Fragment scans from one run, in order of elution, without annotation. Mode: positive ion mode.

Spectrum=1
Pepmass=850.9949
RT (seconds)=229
# Mass,norm. int.
70.0318,116
86.0657,224
169.1124,545
183.1297,299
197.1099,135
211.1265,368
231.1539,693
324.2184,169
338.1251,466
409.2023,636
410.2057,151
437.1978,999
438.2020,274
441.3024,491
442.3042,124
522.2886,91
550.2843,472
551.2876,118
607.3076,169
630.8412,104
631.3410,110
711.3953,94

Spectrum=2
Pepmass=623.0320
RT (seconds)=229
# Mass,norm. int.
125.9657,40
269.9231,57
289.9303,68
290.9159,41
291.9258,43
329.9482,42
331.9437,123
351.9509,89
353.9460,44
373.9570,45
393.9638,244
395.9604,43
413.9695,153
415.9666,137
455.9816,205
457.9772,63
475.9898,239
477.9851,412
540.0036,989
541.0070,107
558.0149,337
623.0315,999

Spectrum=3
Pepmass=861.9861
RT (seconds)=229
# Mass,norm. int.
86.0652,42
169.1134,64
183.1294,33
189.0660,37
211.1271,30
231.1549,45
381.2022,35
409.1994,95
437.1988,54
508.2758,45
550.2875,31
727.3564,38
741.9448,36
742.4509,35
812.4472,59
812.9503,37
858.4268,202
858.9257,280
859.4276,239
859.9308,70
860.4257,37
861.9852,999

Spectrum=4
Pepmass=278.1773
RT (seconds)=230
# Mass,norm. int.
91.0242,490
103.0259,70
105.0417,564
115.0275,154
117.0431,699
129.0447,263
141.0455,95
155.0627,387
178.0573,318
179.0647,332
191.0662,999
192.0721,245
193.0816,155
203.0674,372
204.0744,335
205.0828,571
217.0840,149
218.0918,691
219.0954,90
233.1161,636
234.1192,85
278.1771,257

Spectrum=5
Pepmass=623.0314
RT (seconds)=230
# Mass,norm. int.
125.9668,44
269.9238,48
287.9343,49
289.9301,78
291.9272,43
329.9477,45
331.9436,127
351.9508,92
353.9466,49
373.9557,47
393.9638,240
395.9598,52
413.9705,138
415.9659,148
455.9826,220
457.9772,69
475.9897,223
477.9847,388
540.0039,999
541.0058,98
558.0151,325
623.0316,990

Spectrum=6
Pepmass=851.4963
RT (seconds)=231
# Mass,norm. int.
70.0324,159
86.0656,190
169.1122,699
183.1292,409
197.1103,165
211.1267,343
231.1548,642
324.2168,196
338.1247,636
339.1291,129
409.2021,669
410.2084,155
437.1969,999
438.2027,215
441.3015,500
442.3072,147
550.2840,495
551.2887,138
607.3082,197
630.8438,159
644.0143,109
711.3954,114

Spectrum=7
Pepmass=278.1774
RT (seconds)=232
# Mass,norm. int.
91.0241,495
105.0415,557
115.0274,149
117.0432,673
129.0446,225
141.0456,85
155.0630,377
178.0575,307
179.0649,338
191.0660,999
192.0717,235
193.0811,162
203.0676,341
204.0747,329
205.0828,549
206.0863,77
217.0836,129
218.0921,676
219.0953,93
233.1159,533
234.1199,84
278.1773,220

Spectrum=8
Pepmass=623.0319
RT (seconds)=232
# Mass,norm. int.
269.9231,44
287.9357,45
289.9307,66
290.9155,47
329.9487,42
331.9439,124
351.9506,106
353.9456,48
373.9551,41
393.9632,231
395.9601,46
413.9711,153
415.9656,134
455.9828,196
457.9780,61
475.9893,233
477.9854,393
478.9825,39
540.0038,999
541.0065,100
558.0153,326
623.0313,931

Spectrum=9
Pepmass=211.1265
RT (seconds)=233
# Mass,norm. int.
70.0325,438
72.0106,114
86.0662,157
98.0310,732
112.0001,170
114.0638,450
122.0587,85
125.0477,69
127.0631,98
130.9774,128
138.1031,919
139.1072,136
148.9882,139
153.0432,127
154.0514,999
155.0532,88
155.1336,203
166.1004,106
167.1315,100
183.1285,423
194.1023,111
211.1259,611

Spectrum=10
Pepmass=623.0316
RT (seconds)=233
# Mass,norm. int.
269.9229,53
287.9347,56
289.9308,90
290.9156,50
291.9266,53
329.9476,57
331.9436,162
333.9397,53
351.9510,112
353.9472,54
393.9630,272
395.9596,52
413.9704,170
415.9656,149
455.9818,229
457.9792,68
475.9901,261
477.9852,415
540.0036,999
541.0053,103
558.0146,342
623.0313,944

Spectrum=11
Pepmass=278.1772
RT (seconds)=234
# Mass,norm. int.
84.0499,99
91.0240,495
105.0418,436
115.0274,155
117.0431,600
129.0435,256
141.0463,144
155.0627,379
178.0581,324
179.0645,356
191.0661,999
192.0722,227
193.0817,134
203.0676,292
204.0746,319
205.0826,498
217.0849,117
218.0915,706
219.0957,89
233.1167,513
234.1207,88
278.1776,274

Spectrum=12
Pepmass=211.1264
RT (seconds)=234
# Mass,norm. int.
69.0380,57
70.0321,684
72.0109,100
86.0649,175
92.9899,128
98.0307,999
99.0346,64
105.0419,51
112.9677,88
114.0650,327
127.0589,54
130.9763,117
134.0346,83
138.1041,739
153.0446,118
154.0510,947
155.0566,83
155.1325,109
166.1017,120
183.1300,281
194.1002,54
211.1269,579

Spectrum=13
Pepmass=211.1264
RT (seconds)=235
# Mass,norm. int.
70.0322,755
72.0120,148
86.0669,251
98.0314,653
98.9489,74
110.0318,111
112.0006,95
112.9628,69
114.0638,492
125.0461,69
126.0523,113
127.0627,73
130.9765,151
138.1026,778
140.1169,80
148.9877,129
153.0424,230
154.0509,999
155.1303,268
167.1326,118
183.1284,348
211.1256,800

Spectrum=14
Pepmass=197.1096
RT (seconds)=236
# Mass,norm. int.
70.0320,539
70.9241,43
72.0492,106
98.0308,440
98.9470,144
100.0476,78
111.9998,50
116.9598,91
124.0862,472
124.9918,70
126.0520,96
130.9743,49
132.9333,91
135.0670,62
136.9946,56
137.0465,56
141.1150,144
153.0432,131
154.0506,999
169.1121,259
195.0947,49
197.1097,110

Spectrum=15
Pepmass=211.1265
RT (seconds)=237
# Mass,norm. int.
70.0318,644
86.0664,155
92.9906,65
98.0312,999
99.0368,84
110.0316,143
111.9990,92
114.0650,387
124.0466,64
126.0523,58
130.9762,118
138.1034,814
139.1086,56
153.0426,170
154.0512,949
155.0580,85
155.1320,143
166.1004,95
168.9263,55
183.1296,280
194.0987,60
211.1262,559

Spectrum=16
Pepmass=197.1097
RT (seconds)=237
# Mass,norm. int.
70.0321,311
72.0495,80
72.9036,94
91.0252,62
98.0307,410
98.9468,191
99.0341,89
100.0479,166
116.9599,80
124.0861,367
124.9932,89
132.9326,108
136.9932,104
137.0485,63
141.1129,122
153.0455,169
154.0514,999
155.9525,63
168.9575,89
169.1128,217
170.1136,85
197.1098,171

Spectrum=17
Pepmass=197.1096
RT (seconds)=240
# Mass,norm. int.
70.0324,466
72.0469,125
92.9895,97
98.0301,533
98.9464,203
100.0463,130
111.9990,78
116.9594,125
124.0859,412
126.0522,87
130.9757,88
132.9333,114
136.9931,45
141.1152,105
150.9457,125
153.0436,192
154.0508,999
155.0548,61
165.0127,49
169.1118,219
180.0797,45
197.1108,211

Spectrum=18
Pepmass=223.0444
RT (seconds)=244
# Mass,norm. int.
98.9470,89
110.0413,54
118.9930,47
130.9763,102
148.9865,66
150.9998,117
169.0135,101
189.0036,68
190.9822,503
192.9814,71
207.0134,670
208.9947,999
209.9923,186
210.9929,119
214.9745,47

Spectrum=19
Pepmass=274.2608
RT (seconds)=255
# Mass,norm. int.
70.0321,53
88.0449,143
91.0226,38
102.0633,66
106.0585,106
117.0424,39
148.9925,22
179.0666,23
191.0665,34
212.2218,22
212.9861,36
218.0907,34
230.2329,58
256.2477,240
257.2520,56
274.2609,999

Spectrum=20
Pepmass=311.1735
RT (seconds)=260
# Mass,norm. int.
83.0167,29
97.0356,25
98.9455,37
109.0016,52
111.0157,136
111.0541,25
112.9625,30
125.0336,86
130.9755,22
135.0190,30
149.0745,22
153.0315,246
163.0184,40
163.0892,58
167.0006,24
181.1012,74
191.0869,268
192.0899,29
193.0653,29
209.0995,999
210.1031,95
237.0964,105

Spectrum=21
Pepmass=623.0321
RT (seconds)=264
# Mass,norm. int.
269.9239,60
287.9357,59
289.9301,104
290.9162,52
329.9474,56
331.9443,151
333.9405,48
351.9511,98
353.9470,55
373.9574,57
393.9635,265
395.9603,51
413.9706,178
415.9658,162
455.9830,224
457.9796,72
475.9893,252
477.9857,394
540.0040,999
541.0067,98
558.0150,343
623.0317,926

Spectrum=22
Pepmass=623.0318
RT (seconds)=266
# Mass,norm. int.
125.9656,47
269.9232,60
287.9354,53
289.9303,79
290.9161,58
291.9280,48
331.9430,147
351.9510,104
353.9471,55
373.9571,55
393.9638,272
395.9603,49
413.9712,165
415.9670,145
455.9823,227
457.9779,73
475.9889,263
477.9852,377
540.0038,999
541.0068,90
558.0146,338
623.0316,844

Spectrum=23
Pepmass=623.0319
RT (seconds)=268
# Mass,norm. int.
125.9655,47
269.9238,56
287.9341,47
289.9301,86
290.9157,47
311.9380,43
329.9472,51
331.9436,145
333.9386,54
351.9515,98
353.9471,56
393.9633,263
413.9698,166
415.9661,138
455.9823,209
457.9782,67
475.9886,234
477.9855,410
540.0035,999
541.0076,101
558.0140,344
623.0308,922

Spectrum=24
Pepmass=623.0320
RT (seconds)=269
# Mass,norm. int.
269.9233,45
287.9347,48
289.9314,71
290.9140,58
291.9268,43
311.9359,46
329.9475,43
331.9444,132
351.9513,104
353.9465,47
373.9560,50
393.9639,250
413.9706,177
415.9662,143
455.9828,212
457.9776,69
475.9899,231
477.9847,379
540.0039,999
541.0057,102
558.0148,337
623.0314,890

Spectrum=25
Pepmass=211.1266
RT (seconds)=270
# Mass,norm. int.
70.0327,484
83.9830,73
84.0485,58
86.0662,107
98.0310,999
111.9993,60
114.0642,373
121.0057,60
122.0578,71
127.0603,76
138.1037,712
153.0447,192
154.0500,753
155.0587,110
155.1328,83
165.0502,85
166.1017,114
183.1283,318
197.1105,54
211.1245,538

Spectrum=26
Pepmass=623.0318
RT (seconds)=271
# Mass,norm. int.
125.9656,47
269.9226,52
287.9350,51
289.9302,89
290.9152,49
291.9264,47
329.9485,52
331.9438,146
333.9397,48
351.9507,92
393.9632,277
395.9597,47
413.9698,185
415.9653,137
455.9827,237
457.9796,66
475.9892,258
477.9857,393
540.0038,999
541.0078,89
558.0145,364
623.0312,913

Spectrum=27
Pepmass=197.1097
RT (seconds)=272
# Mass,norm. int.
70.0320,267
72.0470,80
92.9890,47
98.0311,414
98.9461,245
100.0475,142
111.9994,64
116.9595,74
123.0664,64
124.0856,377
130.9769,85
132.9323,112
141.1147,165
150.9459,106
153.0412,142
154.0508,999
156.0582,47
158.0059,56
169.1117,208
197.1110,232

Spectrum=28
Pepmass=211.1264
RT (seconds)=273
# Mass,norm. int.
70.0317,583
71.0349,78
72.0100,50
86.0653,277
98.0305,673
110.0351,97
112.0004,191
114.0646,334
121.0098,53
125.0437,70
127.0619,59
130.9775,73
134.9952,53
137.0467,102
138.1043,646
153.0443,147
154.0511,999
155.1316,140
183.1295,400
184.1335,52
211.1257,517

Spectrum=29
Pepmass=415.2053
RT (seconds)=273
# Mass,norm. int.
84.9970,11
91.0248,43
99.0134,12
103.0263,14
107.0574,136
117.0418,14
119.0590,999
120.0622,117
129.0295,19
130.9746,17
133.0397,25
135.0555,123
136.0604,17
148.9870,14
157.0765,10

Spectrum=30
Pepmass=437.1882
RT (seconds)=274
# Mass,norm. int.
110.0429,8
129.0785,6
130.9773,6
148.9861,7
303.1077,42
304.1143,6
397.1729,129
398.1772,35
399.1695,8
415.1886,18
437.1876,999

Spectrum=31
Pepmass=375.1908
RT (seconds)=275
# Mass,norm. int.
126.9951,17
138.9965,18
150.9991,12
154.9935,46
179.0324,68
194.0578,20
195.0642,41
211.0614,212
212.0652,22
287.0981,37
302.1212,63
303.1266,16
315.1299,20
319.1252,127
320.1303,27
343.1631,609
344.1673,145
345.1662,26
358.1875,999
359.1904,230
360.1868,58
375.1907,953

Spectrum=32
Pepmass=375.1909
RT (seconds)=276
# Mass,norm. int.
126.9952,16
138.9971,21
148.9897,13
153.0136,15
154.9930,54
179.0327,93
194.0565,23
195.0635,46
211.0609,215
212.0660,28
287.0977,34
302.1227,77
315.1302,30
319.1260,106
320.1289,23
343.1631,685
344.1667,164
345.1651,39
358.1875,999
359.1909,216
360.1875,54
375.1907,902

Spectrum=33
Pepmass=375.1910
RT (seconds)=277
# Mass,norm. int.
126.9963,35
130.9762,49
138.9969,32
148.9891,29
153.0141,31
154.9938,69
179.0319,159
194.0563,33
195.0666,43
211.0609,180
212.0666,30
223.0342,36
287.0983,50
302.1218,75
319.1259,120
343.1627,806
344.1670,171
345.1618,52
358.1869,999
359.1902,232
360.1876,90
375.1908,958

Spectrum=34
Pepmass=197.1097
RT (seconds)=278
# Mass,norm. int.
70.0320,434
72.0473,94
95.0187,91
98.0317,350
98.9469,119
100.0477,161
109.0502,53
110.0331,56
112.0006,60
116.9570,68
121.0030,91
124.0850,230
132.9326,106
141.1166,94
142.9283,62
148.9521,56
150.9469,72
153.0422,210
154.0509,999
155.0506,65
169.1124,231
197.1093,183

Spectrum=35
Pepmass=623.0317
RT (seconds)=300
# Mass,norm. int.
269.9244,49
287.9355,52
289.9317,80
290.9160,45
329.9496,48
331.9430,124
333.9398,44
351.9516,86
353.9458,47
373.9566,45
393.9633,232
395.9595,48
413.9702,159
415.9662,143
455.9824,198
457.9798,72
475.9899,276
477.9848,372
540.0035,999
541.0067,91
558.0146,317
623.0320,896

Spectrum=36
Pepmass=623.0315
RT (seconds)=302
# Mass,norm. int.
269.9238,49
287.9346,53
289.9314,84
290.9163,54
329.9488,48
331.9438,152
333.9391,47
351.9507,88
353.9477,56
373.9560,50
393.9632,272
395.9588,49
413.9709,162
415.9663,152
455.9828,213
457.9791,71
475.9889,232
477.9853,399
540.0035,999
541.0053,101
558.0145,344
623.0319,950

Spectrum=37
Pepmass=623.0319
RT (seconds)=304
# Mass,norm. int.
269.9235,67
287.9351,51
289.9322,86
290.9150,49
291.9273,53
329.9480,51
331.9438,127
351.9507,104
353.9457,49
373.9559,51
393.9632,239
395.9599,42
413.9705,158
415.9674,136
455.9822,205
457.9792,81
475.9892,240
477.9850,375
540.0040,999
541.0058,93
558.0144,325
623.0313,842

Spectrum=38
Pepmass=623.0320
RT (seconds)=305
# Mass,norm. int.
125.9654,45
269.9236,54
287.9348,46
289.9302,85
290.9154,46
329.9476,52
331.9436,140
351.9511,114
353.9477,49
373.9565,50
393.9634,267
395.9573,47
413.9704,153
415.9659,137
455.9826,223
457.9794,60
475.9899,254
477.9853,412
540.0041,999
541.0062,94
558.0150,328
623.0313,875

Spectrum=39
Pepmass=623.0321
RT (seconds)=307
# Mass,norm. int.
125.9662,54
269.9242,55
287.9362,51
289.9305,86
290.9152,57
311.9355,53
331.9455,128
333.9403,51
351.9506,109
353.9475,58
373.9559,57
393.9636,268
413.9696,166
415.9666,146
455.9836,235
457.9805,74
475.9899,262
477.9858,388
540.0044,999
541.0067,106
558.0154,346
623.0322,887

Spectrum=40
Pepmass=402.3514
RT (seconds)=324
# Mass,norm. int.
164.9598,54
283.2509,999
284.2548,186

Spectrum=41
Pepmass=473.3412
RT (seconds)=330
# Mass,norm. int.
104.9651,30
251.0342,97
252.0341,35
307.0981,107
363.1610,62
473.3415,999

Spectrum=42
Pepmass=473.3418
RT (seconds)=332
# Mass,norm. int.
251.0327,154
307.0962,180
363.1635,122
473.3389,999

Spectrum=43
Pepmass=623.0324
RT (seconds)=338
# Mass,norm. int.
125.9658,45
269.9236,56
289.9312,108
290.9142,61
291.9273,45
329.9483,46
331.9441,136
351.9510,113
352.9386,46
353.9458,54
393.9638,258
395.9578,47
413.9710,153
415.9662,152
455.9828,211
457.9794,65
475.9894,227
477.9851,367
540.0040,999
541.0059,109
558.0150,335
623.0320,903

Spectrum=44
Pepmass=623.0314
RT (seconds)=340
# Mass,norm. int.
125.9660,45
269.9234,56
287.9348,51
289.9325,74
290.9147,51
291.9258,55
331.9443,135
333.9395,47
351.9512,101
353.9460,51
373.9556,47
393.9634,234
413.9697,158
415.9667,138
455.9827,197
457.9777,59
475.9894,234
477.9859,375
540.0040,999
541.0052,98
558.0157,305
623.0316,903

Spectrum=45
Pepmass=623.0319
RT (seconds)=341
# Mass,norm. int.
269.9224,51
289.9289,82
290.9152,55
331.9442,117
333.9386,43
351.9517,81
353.9461,44
373.9567,45
393.9645,218
395.9583,47
413.9716,144
415.9660,125
455.9815,197
457.9785,70
475.9893,200
477.9844,347
540.0038,999
541.0068,91
558.0146,312
619.4383,42
620.4424,47
623.0320,924

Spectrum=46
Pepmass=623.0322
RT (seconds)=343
# Mass,norm. int.
269.9238,62
287.9363,66
289.9309,79
290.9167,54
331.9437,143
333.9389,62
351.9502,109
353.9456,56
373.9582,54
393.9634,253
413.9706,170
415.9660,159
455.9822,226
457.9774,70
475.9898,262
477.9851,403
540.0038,999
541.0065,98
558.0142,373
619.4417,53
620.4423,62
623.0313,930

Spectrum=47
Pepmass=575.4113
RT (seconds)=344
# Mass,norm. int.
307.0974,15
363.1621,80
419.2251,20
493.1982,14
519.2573,176
520.2634,46
567.2820,29
568.2754,16
572.0227,16
575.4107,999

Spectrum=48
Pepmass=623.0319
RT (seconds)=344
# Mass,norm. int.
269.9247,53
287.9344,45
289.9310,93
290.9148,54
329.9472,55
331.9429,139
333.9397,51
351.9513,99
373.9563,48
393.9637,243
395.9610,47
413.9702,145
415.9663,128
455.9817,213
457.9787,71
475.9893,233
477.9841,402
478.9844,45
540.0035,999
541.0059,106
558.0143,322
623.0310,868

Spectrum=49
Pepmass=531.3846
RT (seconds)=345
# Mass,norm. int.
251.0346,63
307.0972,90
363.1617,158
364.1700,16
419.2287,20
531.3850,999

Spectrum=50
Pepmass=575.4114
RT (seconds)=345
# Mass,norm. int.
307.1017,48
363.1671,57
512.2260,40
519.2550,206
520.2603,72
549.2595,33
567.2745,47
575.4109,999

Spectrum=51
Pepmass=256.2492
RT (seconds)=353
# Mass,norm. int.
83.0556,40
88.0463,160
102.0619,157
116.0805,73
148.9879,41
256.2491,999

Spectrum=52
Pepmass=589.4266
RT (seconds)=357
# Mass,norm. int.
195.0803,24
304.2472,32
310.2990,56
519.2541,156
520.2598,85
558.0121,47
587.3036,26
587.5463,120
589.4294,999

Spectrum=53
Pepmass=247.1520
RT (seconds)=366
# Mass,norm. int.
83.0291,38
98.0304,45
103.0258,62
107.0332,59
120.0549,158
124.0604,999
125.0635,59
148.0624,195
154.0502,107
172.0884,35

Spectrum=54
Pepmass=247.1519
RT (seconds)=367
# Mass,norm. int.
83.0302,48
98.0306,65
107.0325,71
120.0550,83
124.0612,999
125.0662,37
148.0630,155
149.0697,59
154.0529,76
165.0916,120

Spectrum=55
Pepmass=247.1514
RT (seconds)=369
# Mass,norm. int.
107.0323,165
120.0529,78
124.0609,999
148.0644,290
154.0491,46
165.0914,39
172.0926,33

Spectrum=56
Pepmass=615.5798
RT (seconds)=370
# Mass,norm. int.
371.9578,114
393.9717,139
413.9648,116
475.9975,113
477.9851,191
540.0060,433
612.4116,336
615.5827,999

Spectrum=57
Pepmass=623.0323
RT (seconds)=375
# Mass,norm. int.
125.9655,50
269.9247,62
289.9316,74
291.9272,53
311.9366,53
329.9487,47
331.9433,146
333.9408,56
351.9514,104
353.9493,52
393.9642,236
395.9603,49
413.9714,156
415.9661,148
455.9822,209
457.9771,67
475.9897,257
477.9852,409
540.0038,999
541.0069,94
558.0151,326
623.0320,938

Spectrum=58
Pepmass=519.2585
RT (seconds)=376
# Mass,norm. int.
128.9281,48
301.2022,34
516.4329,49
517.3683,36
517.4119,34
519.2579,999

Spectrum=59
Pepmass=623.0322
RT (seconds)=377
# Mass,norm. int.
269.9247,51
287.9352,56
289.9308,97
290.9157,51
291.9261,54
329.9491,44
331.9436,150
351.9509,92
352.9348,53
353.9440,49
373.9562,57
393.9638,238
413.9712,173
415.9662,141
455.9837,211
457.9773,79
475.9897,261
477.9860,364
540.0037,999
541.0047,122
558.0151,370
623.0310,988

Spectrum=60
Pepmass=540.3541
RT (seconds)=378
# Mass,norm. int.
200.9340,75
256.2485,185
257.2560,66
282.2662,220
283.2707,55
284.2793,118
311.2851,79
312.2875,47
497.2775,293
498.2976,45
540.3533,999

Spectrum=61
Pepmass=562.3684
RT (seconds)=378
# Mass,norm. int.
128.9266,56
214.9524,63
281.2768,59
310.3009,72
559.1304,214
559.5185,435
560.5229,261
562.3650,999

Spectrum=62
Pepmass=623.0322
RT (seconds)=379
# Mass,norm. int.
269.9238,56
274.9204,47
287.9343,42
289.9316,70
291.9250,46
331.9444,112
333.9397,41
351.9520,83
352.9345,42
353.9451,59
393.9632,257
395.9602,48
413.9715,145
415.9654,126
455.9822,203
457.9774,63
475.9901,203
477.9853,377
540.0042,999
541.0064,77
558.0154,335
623.0322,867

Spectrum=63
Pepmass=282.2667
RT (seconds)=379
# Mass,norm. int.
81.0399,378
83.0554,999
88.0463,494
93.0416,281
102.0648,584
107.0571,277
116.0793,595
158.1351,247

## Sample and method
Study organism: Skin microbe isolates
Mass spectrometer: impact HD
Material: culture extract of skin isolate
Extract: SPE HLB, 100% MeOH elution
Medium: TSB
Setting: human skin isolate
Data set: Human Skin Microbiome Isolates
